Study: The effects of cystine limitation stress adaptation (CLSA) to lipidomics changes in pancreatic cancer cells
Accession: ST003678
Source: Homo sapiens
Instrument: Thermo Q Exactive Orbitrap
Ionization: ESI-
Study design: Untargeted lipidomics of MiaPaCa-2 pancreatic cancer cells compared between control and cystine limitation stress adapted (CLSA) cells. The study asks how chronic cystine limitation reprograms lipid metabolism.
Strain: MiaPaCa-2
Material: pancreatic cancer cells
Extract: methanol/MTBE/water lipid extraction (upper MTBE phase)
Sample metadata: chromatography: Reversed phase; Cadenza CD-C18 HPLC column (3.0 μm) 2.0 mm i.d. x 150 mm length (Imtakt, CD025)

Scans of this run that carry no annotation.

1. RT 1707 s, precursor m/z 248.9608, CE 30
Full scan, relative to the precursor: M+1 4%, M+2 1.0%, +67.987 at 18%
70.0340 29
103.9212 32
112.9867 999
154.9747 29

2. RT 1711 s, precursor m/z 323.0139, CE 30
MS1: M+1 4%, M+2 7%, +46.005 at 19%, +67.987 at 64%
89.9604 101
124.0851 94
135.9488 95
149.9663 97
161.8887 96
163.1485 104
178.9938 202
192.9901 169
198.9998 999
214.9945 118
219.0053 859
239.0119 135
242.9884 141
262.9955 104
266.1892 108
279.0065 98
282.9810 142

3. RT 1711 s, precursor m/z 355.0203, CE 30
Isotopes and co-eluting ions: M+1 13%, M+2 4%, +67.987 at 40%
72.9370 149
82.0712 134
210.9995 646
231.0051 999
251.0121 233
254.9903 159
255.1885 161
291.7297 162
314.9876 230
323.3279 158

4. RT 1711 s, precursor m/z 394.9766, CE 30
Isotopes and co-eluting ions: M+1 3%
55.9714 461
61.9884 418
83.1177 510
147.9111 497
169.2117 613
252.1808 482
330.9801 999

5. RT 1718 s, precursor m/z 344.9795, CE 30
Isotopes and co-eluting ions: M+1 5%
60.0269 72
75.9111 70
87.0093 693
99.0462 66
103.1251 71
108.0909 71
113.0621 85
159.0670 94
191.7743 81
280.9834 999
305.8330 85
324.9908 102
328.1352 75

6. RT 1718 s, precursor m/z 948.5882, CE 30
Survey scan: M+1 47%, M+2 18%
75.0720 765
82.9265 885
131.9460 783
233.1910 822
266.8903 883
398.2271 847
503.9482 824
541.4669 895
697.3592 818
734.0332 997
740.8371 999
859.3531 989
903.4310 872

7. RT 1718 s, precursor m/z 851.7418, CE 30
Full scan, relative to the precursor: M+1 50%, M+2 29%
69.0756 901
110.9279 850
172.7870 837
342.2884 881
691.1611 899
707.5723 999

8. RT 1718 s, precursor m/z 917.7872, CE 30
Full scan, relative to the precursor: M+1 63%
65.0048 912
69.9174 839
76.9621 870
154.9007 827
202.2225 801
395.7023 866
654.8624 927
698.5713 999

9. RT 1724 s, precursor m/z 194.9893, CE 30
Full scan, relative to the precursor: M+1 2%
127.0020 21
130.9935 999
131.9971 23
194.9901 23

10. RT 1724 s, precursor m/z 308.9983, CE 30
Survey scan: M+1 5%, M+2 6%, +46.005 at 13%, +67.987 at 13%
58.0441 31
60.9608 36
79.9774 37
87.0093 40
104.9547 33
112.9867 78
113.0178 35
153.1499 35
173.0464 57
204.9899 999
224.9962 514
268.9848 51
308.9981 51

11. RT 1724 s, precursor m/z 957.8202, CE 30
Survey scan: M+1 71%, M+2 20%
72.8952 887
99.0099 977
112.9961 875
228.0273 919
242.1726 949
402.0717 999
590.1698 976

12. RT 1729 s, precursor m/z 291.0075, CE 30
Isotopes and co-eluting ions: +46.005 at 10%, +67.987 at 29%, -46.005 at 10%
75.9570 42
85.0361 35
87.0095 203
106.9958 39
108.9618 40
112.9867 247
134.0385 40
141.1295 42
166.9937 176
186.9995 999
207.0057 520
230.9892 71
265.2791 42

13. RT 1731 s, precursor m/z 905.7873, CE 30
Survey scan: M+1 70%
69.8125 999
86.3793 340
96.1485 337
97.2600 391
97.2625 694
99.2335 326
123.2400 368
186.3981 344
196.8367 342
198.3941 375
205.4758 330
207.5624 399
255.4982 424
670.2794 392
732.6295 408

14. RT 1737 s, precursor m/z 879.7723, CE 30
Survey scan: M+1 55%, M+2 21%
98.9587 752
192.1511 817
331.9328 762
607.9146 716
875.5527 999

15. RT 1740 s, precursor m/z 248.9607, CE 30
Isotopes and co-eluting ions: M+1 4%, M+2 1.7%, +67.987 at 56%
112.9867 999

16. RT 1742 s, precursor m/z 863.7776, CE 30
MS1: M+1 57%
66.9678 914
83.0022 864
107.9616 810
137.1300 819
227.7421 953
260.2404 932
356.3402 841
496.5302 874
507.7754 824
654.3069 999
680.9676 989
759.9719 896

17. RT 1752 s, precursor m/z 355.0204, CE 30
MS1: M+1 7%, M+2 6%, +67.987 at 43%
61.9882 123
81.9560 93
88.8680 92
93.1005 102
107.1324 99
127.8707 115
156.1203 95
201.9966 114
210.9993 832
219.1127 102
231.0052 999
244.8874 96
251.0112 213
266.0350 113
274.9959 219
278.0399 98

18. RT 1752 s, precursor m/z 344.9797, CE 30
52.9286 87
87.0094 823
116.0080 86
137.0298 78
146.0916 73
167.1683 75
194.9848 77
211.8382 83
255.9434 79
280.9829 999

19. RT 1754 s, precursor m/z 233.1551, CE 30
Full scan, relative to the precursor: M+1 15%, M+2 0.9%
83.0507 24
233.1550 999

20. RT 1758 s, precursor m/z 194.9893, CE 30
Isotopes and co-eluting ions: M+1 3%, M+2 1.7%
127.0022 29
130.9935 999
194.9899 29

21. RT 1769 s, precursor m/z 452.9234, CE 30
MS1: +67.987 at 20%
81.0272 33
84.0258 36
89.9928 34
98.0503 34
103.9991 37
112.9867 999
138.0050 35
155.0772 35
157.8297 44
191.9046 40
249.0126 31
276.8848 46
311.0565 34
323.3468 41
355.2028 44
436.2503 43

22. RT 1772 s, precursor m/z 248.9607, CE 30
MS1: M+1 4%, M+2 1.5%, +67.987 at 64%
112.9867 999
154.9745 30

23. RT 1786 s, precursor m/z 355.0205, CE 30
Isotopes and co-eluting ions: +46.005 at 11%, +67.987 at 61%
64.9647 114
82.8711 107
119.1370 104
127.8664 124
141.8842 107
148.9914 123
190.9937 101
207.1045 103
210.9993 425
228.7670 102
231.0054 999
251.0116 156
274.9955 92
289.2253 96
294.9820 106
325.1721 118

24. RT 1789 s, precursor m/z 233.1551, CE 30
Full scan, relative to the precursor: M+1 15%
83.0507 16
233.1550 999

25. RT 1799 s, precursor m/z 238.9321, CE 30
57.0344 36
59.0137 32
102.9579 999
112.9866 105
127.0777 35
130.9937 24
135.0075 34
151.1136 38
154.0642 80
155.0133 32
167.1448 40
170.9883 25
174.9998 27
195.1031 23
195.1396 360
198.0574 20
198.9831 34
198.9992 22
219.0065 22
223.0288 101

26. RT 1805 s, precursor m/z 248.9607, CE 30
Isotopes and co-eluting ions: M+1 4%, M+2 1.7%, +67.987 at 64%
112.9867 999

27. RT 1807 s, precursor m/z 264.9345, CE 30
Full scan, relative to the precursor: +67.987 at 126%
61.9882 142
68.9957 126
69.9798 74
112.9867 999
129.9765 25
130.9933 34
204.9920 30
244.9841 20

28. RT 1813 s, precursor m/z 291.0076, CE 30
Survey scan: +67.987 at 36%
69.0475 65
83.9324 61
87.0094 531
112.9866 299
154.9972 115
185.0036 71
186.9996 999
207.0055 422
210.9831 78
230.9888 92
271.0003 65
291.0052 80

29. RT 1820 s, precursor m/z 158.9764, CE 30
57.0344 54
97.0669 180
101.0254 39
115.0774 45
115.9217 999
116.9219 45
116.9296 24
130.9846 39

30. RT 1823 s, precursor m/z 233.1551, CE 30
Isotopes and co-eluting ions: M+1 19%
83.0507 15
233.1550 999
